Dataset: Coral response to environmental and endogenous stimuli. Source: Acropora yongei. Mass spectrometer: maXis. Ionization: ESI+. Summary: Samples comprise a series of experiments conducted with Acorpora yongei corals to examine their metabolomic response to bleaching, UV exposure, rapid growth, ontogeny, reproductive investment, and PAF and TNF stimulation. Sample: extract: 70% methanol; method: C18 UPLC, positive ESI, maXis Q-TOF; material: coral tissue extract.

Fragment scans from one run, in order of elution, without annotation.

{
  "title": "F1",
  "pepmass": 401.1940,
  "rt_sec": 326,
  "productMz": [401.1957,382.3392,327.8758,322.8965,305.8893,305.7918,301.8684,295.1907,294.8523,278.8864,273.1092,250.9698,245.8633,221.0349,211.0286,211.0083,191.0340,189.0039,185.0737,182.0833,168.0637,161.0182,160.1154,141.0656,137.0269,131.0037,115.9537,108.0875],
  "rel_int": [100.0,18.9,15.1,14.8,17.5,18.0,16.6,16.3,20.1,15.7,42.3,15.1,17.7,15.1,22.5,18.6,16.0,19.2,14.8,16.0,21.9,14.8,17.5,16.6,19.2,18.9,15.4,14.2]
}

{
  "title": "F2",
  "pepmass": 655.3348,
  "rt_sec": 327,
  "productMz": [494.2702,419.2453,333.2486,332.2328,331.2242,257.1875,240.1828,239.1777,175.1126,173.1312,169.1040,163.0611,161.1327,159.1159,159.0620,157.0604,147.1194,145.0488,133.1036,131.0872,129.0547,127.0389,119.0854,109.0976,107.0865,101.0211,99.0455,97.0285],
  "rel_int": [18.0,18.3,56.9,38.4,100.0,33.1,18.0,28.2,22.3,21.0,18.5,22.7,28.2,37.6,18.9,17.6,21.7,52.2,27.2,32.3,21.2,50.3,29.9,22.5,24.2,22.5,19.8,21.9]
}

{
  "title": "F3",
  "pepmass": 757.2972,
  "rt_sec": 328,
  "productMz": [757.3008,714.2960,713.3024,712.2928,711.2902,699.3616,583.7076,551.2557,536.2308,535.2283,473.1210,459.1027,457.1082,456.1110,455.1092,438.1024,437.1025,405.2271,399.0834,347.0644,339.0674,322.0570,321.0490,311.0701,293.0536,261.0242,197.0833,136.1246],
  "rel_int": [5.9,12.3,9.9,12.2,14.6,4.5,4.6,5.3,6.1,10.1,8.4,6.0,9.4,24.0,100.0,5.0,15.3,4.8,8.3,6.3,14.1,10.4,58.3,10.9,16.5,5.2,5.3,4.5]
}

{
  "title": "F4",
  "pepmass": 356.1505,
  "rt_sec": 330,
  "productMz": [356.1502,313.1492,312.8693,311.1362,311.0655,293.0536,276.1273,275.1205,230.0549,228.0570,219.0182,217.0468,194.0965,191.0403,185.0114,177.0092,170.9908,158.9945,156.0344,153.1122,147.0290,140.9829,131.0914,130.9999,121.0993,112.9949,98.9771,97.0299],
  "rel_int": [16.5,19.5,12.5,12.0,35.5,21.7,37.5,100.0,12.2,18.2,18.5,16.3,41.2,18.4,16.3,20.8,14.9,25.5,30.3,12.2,31.2,15.8,17.0,16.0,18.5,12.7,19.2,16.2]
}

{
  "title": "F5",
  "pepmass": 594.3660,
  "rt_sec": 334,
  "productMz": [594.3649,576.3503,539.2680,504.2824,503.2769,486.2737,471.2643,470.2632,469.2612,468.2602,429.2084,428.2112,427.2548,420.2957,407.3047,406.3021,390.2010,387.2178,346.1848,332.2674,331.2654,320.2341,306.1536,293.1411,174.0239,173.0221,132.1017,104.1065],
  "rel_int": [8.1,1.9,2.0,5.5,1.6,3.6,2.7,4.8,31.7,100.0,1.7,1.7,2.0,1.8,1.8,3.6,2.1,1.8,1.7,2.3,1.6,2.1,1.9,1.7,1.6,3.0,5.1,13.6]
}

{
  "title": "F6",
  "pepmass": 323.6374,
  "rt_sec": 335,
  "productMz": [314.0675,299.8972,293.2095,289.1273,280.1285,271.1141,265.9095,261.1118,252.1079,245.9849,243.0844,233.0742,228.9764,225.8930,198.9664,193.1662,192.9562,184.0771,180.9586,179.1419,177.1277,172.9527,162.9478,158.0395,154.9387,136.9299,135.1196,104.1065],
  "rel_int": [26.5,23.0,22.1,100.0,22.4,46.4,22.1,36.9,65.0,24.6,21.8,23.0,30.3,21.8,28.1,25.6,34.4,29.3,28.7,88.6,22.4,40.4,41.0,24.6,29.0,25.2,23.3,59.0]
}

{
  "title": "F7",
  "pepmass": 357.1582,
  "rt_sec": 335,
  "productMz": [334.3983,333.1822,323.1328,311.0684,308.9046,302.8860,293.0505,276.1299,272.8803,229.0569,228.0597,219.0633,219.0229,213.1154,210.0440,195.1038,194.0913,192.0257,191.0671,188.1540,187.1535,158.9978,156.0338,155.8522,147.0300,130.9999,110.9786,101.0031],
  "rel_int": [17.9,21.4,21.4,40.4,19.3,17.9,63.9,100.0,20.1,17.9,49.9,17.9,17.2,21.4,19.3,54.1,18.2,17.7,21.9,17.7,17.4,26.1,41.4,17.2,17.7,26.1,19.5,17.2]
}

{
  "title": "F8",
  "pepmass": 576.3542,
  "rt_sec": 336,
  "productMz": [576.3527,561.3795,552.8771,524.7459,509.2671,501.1602,489.2910,477.8513,450.2152,427.2032,389.8515,369.0356,321.0612,319.2238,312.0955,307.0775,298.1526,291.1053,288.9193,258.1140,252.1537,222.9416,184.0811,133.0952,132.1024,131.0459,120.9724,104.1066],
  "rel_int": [100.0,6.3,6.0,6.3,9.6,6.5,6.8,6.0,6.3,6.2,5.5,5.9,6.5,6.4,10.6,7.8,5.7,7.9,6.7,7.7,5.4,5.7,7.2,6.2,40.7,6.7,8.7,32.4]
}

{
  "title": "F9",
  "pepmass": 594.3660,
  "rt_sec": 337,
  "productMz": [594.3713,578.3824,577.3618,576.3484,505.2884,486.2624,469.2567,468.2600,428.2256,416.2241,405.3137,404.2556,388.2319,387.2212,386.2168,346.1870,307.1599,306.1922,306.1538,294.1453,293.1507,250.1255,234.1321,233.1289,176.0917,161.1065,132.1030,104.1078],
  "rel_int": [19.6,10.0,21.9,11.4,15.2,15.2,19.4,25.7,29.9,18.6,10.1,12.6,22.2,20.9,21.9,38.1,14.2,10.6,100.0,9.6,40.5,14.2,16.8,13.6,44.4,16.8,57.7,47.9]
}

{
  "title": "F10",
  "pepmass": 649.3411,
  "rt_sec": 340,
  "productMz": [649.3380,644.7758,563.1862,553.1619,545.1891,526.2188,523.7928,519.5292,511.2656,510.2681,506.9816,472.8261,443.8064,438.1903,437.1977,386.8664,379.1856,371.1331,359.0448,333.1616,331.1051,311.0552,307.1818,277.1407,271.2059,251.0926,229.9762,201.1099],
  "rel_int": [100.0,8.7,8.5,12.6,8.5,10.4,13.4,11.7,8.2,10.6,15.4,9.6,10.0,24.1,24.9,10.6,9.8,10.9,9.1,8.7,9.6,12.1,9.6,8.9,8.9,11.9,9.5,8.2]
}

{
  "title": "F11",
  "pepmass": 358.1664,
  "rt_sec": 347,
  "productMz": [358.1660,335.2594,335.1900,317.1797,312.0702,311.0662,294.0975,294.0586,293.0554,277.1371,275.0456,268.1301,228.0578,219.0529,217.0378,210.0496,205.1186,196.1093,183.0413,182.0336,170.9946,163.1160,158.9944,156.0372,155.0292,149.0139,147.0312,131.0030],
  "rel_int": [54.0,14.8,19.3,11.5,10.5,64.2,13.0,16.5,64.4,100.0,10.8,34.1,34.2,25.9,10.4,12.8,38.0,31.4,12.5,13.5,13.0,10.4,10.9,34.3,20.0,12.8,25.4,32.0]
}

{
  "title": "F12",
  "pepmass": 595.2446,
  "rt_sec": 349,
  "productMz": [550.2734,549.2397,466.0953,430.0418,422.1584,412.1470,373.1676,371.2160,368.8443,331.1548,316.1623,315.1653,314.1470,313.1474,311.0634,294.0548,293.0546,275.0425,233.0326,219.0182,216.1534,201.0112,199.0313,177.0066,176.0857,158.9969,143.0011,110.9769],
  "rel_int": [11.5,19.5,11.1,11.7,9.8,11.5,11.4,14.1,10.2,34.6,10.0,19.1,26.5,47.4,37.1,19.8,100.0,86.5,10.3,24.6,12.8,17.5,31.2,15.4,9.8,39.7,10.2,10.8]
}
